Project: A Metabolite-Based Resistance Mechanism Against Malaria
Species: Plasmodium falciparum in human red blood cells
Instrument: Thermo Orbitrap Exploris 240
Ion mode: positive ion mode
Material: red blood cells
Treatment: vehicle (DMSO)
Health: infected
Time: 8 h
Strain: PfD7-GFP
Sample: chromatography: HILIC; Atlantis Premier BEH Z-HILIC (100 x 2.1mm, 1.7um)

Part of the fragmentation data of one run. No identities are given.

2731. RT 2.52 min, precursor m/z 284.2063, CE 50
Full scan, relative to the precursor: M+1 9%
142.5247 100
61.3066 91
65.4659 90
126.4533 86
52.1038 85
166.7456 85

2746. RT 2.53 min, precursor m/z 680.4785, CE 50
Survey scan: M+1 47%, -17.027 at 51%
99.4091 100
173.2996 95
152.6273 92
78.8755 87
93.6973 80

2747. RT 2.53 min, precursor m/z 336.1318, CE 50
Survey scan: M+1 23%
194.9444 100
98.4676 92
118.6813 91
324.4533 91
102.3264 78

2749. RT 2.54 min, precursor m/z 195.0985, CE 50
45.0334 100
89.0599 38
133.0742 12

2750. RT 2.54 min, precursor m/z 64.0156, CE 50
46.4629 100

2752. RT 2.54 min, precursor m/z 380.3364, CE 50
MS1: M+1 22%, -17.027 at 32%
115.1281 100
75.7988 96
205.9594 91
186.2426 88
68.7591 88
170.5759 85

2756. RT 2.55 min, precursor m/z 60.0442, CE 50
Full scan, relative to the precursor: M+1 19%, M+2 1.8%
60.0443 100
43.0178 36
42.0338 1

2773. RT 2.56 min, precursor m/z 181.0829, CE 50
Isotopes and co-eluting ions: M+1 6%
45.0447 100
57.5463 31
44.9203 25

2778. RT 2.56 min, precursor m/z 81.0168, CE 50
81.0169 100
65.9935 28
63.0066 10
54.0339 7
64.0143 6

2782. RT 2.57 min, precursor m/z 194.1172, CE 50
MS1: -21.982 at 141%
135.0444 100
194.1177 58
58.0653 35
45.0423 23

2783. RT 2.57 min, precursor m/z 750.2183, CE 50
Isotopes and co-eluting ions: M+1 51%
614.1790 100
555.1667 72
496.1544 52
495.1478 40
484.2310 11

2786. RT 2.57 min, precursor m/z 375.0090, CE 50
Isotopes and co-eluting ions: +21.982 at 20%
329.0022 100
211.9844 83
272.2196 67
222.9874 59

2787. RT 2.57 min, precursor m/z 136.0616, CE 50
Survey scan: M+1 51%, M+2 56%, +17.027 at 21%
136.0617 100
119.0350 69
110.0348 57
94.0396 41
94.0334 10

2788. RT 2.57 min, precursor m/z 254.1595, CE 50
210.9061 100
145.0556 90
241.2617 90
53.9399 88
73.0121 86
56.0095 85
104.1055 83
160.0333 82
96.0440 82
94.9645 81
192.1816 81
159.8199 79
158.8515 78
114.0308 78
232.1988 78
94.9099 77
178.1654 76
115.9258 74
104.9185 73
106.8601 72
117.9401 72
230.8514 70

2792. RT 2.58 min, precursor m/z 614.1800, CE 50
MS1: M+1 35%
614.1806 100
555.1675 64
496.1544 59
495.1460 36
481.1298 12
480.1240 6
466.1078 5
494.1401 4
555.2780 2
89.0592 2
465.1046 1
479.1181 1
554.1520 1
468.1215 1
92.9937 1

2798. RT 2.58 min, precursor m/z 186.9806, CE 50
119.9754 100
118.9670 93
182.7053 80
52.2632 77
159.0446 70
121.7393 69
71.4913 64

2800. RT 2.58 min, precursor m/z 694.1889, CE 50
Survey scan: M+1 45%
616.1754 100
557.1640 97
497.1445 65
498.1471 46
288.8892 36
192.8131 33
307.1560 32
286.1034 32

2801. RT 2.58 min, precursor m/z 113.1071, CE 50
113.1072 100
53.9663 8

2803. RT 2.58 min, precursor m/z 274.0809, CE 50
137.0464 100
59.0631 51
128.1326 45
249.0515 43
150.8350 43
68.9189 41

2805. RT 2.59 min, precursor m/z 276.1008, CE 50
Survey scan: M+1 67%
244.0765 100
161.6867 57
112.8531 53
160.4849 51
62.9106 50
66.7118 50
50.2638 49
87.6927 47

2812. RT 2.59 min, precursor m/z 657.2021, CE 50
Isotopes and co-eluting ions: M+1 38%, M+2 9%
228.4319 100
86.2843 78
515.5340 69
301.9060 67

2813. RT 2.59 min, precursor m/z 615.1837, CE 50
615.1835 100
497.1550 72
556.1714 64
496.1494 48
498.1520 18
557.1622 15
495.1477 12
482.1293 12
467.1086 7
556.2695 7
483.1358 6
481.1295 5
555.1633 4
258.2727 4
130.0798 3
312.6908 3

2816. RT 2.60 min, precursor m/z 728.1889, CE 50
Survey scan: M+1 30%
521.1454 100
594.1707 56
612.1884 35
279.9433 29
405.6965 28

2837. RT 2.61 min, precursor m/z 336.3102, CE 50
307.9896 100
224.2283 99
131.9116 97

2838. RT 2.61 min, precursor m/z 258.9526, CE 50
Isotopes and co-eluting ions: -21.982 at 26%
167.0738 100
116.8986 66
253.8696 60
53.9186 59
89.0064 54

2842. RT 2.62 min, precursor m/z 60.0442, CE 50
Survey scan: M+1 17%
60.0443 100
43.0178 38
42.0338 1

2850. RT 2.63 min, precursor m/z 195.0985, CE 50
45.0334 100
89.0598 33
95.0403 13
124.9360 12

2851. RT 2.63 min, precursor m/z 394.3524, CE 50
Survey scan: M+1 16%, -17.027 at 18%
55.7842 100
54.6706 94
54.1969 93
65.3018 91
222.8439 89
66.6675 84
52.7296 83

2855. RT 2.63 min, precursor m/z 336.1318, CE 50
181.0661 100
72.8461 98
61.5766 94
55.3507 88
51.0108 84
58.8416 83
51.9016 83

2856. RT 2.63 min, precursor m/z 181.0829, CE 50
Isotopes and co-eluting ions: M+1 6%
137.0456 100
46.0652 53
148.4149 26
164.7449 23
134.4189 23
171.0666 23
172.4497 22
46.1182 21
65.3511 21
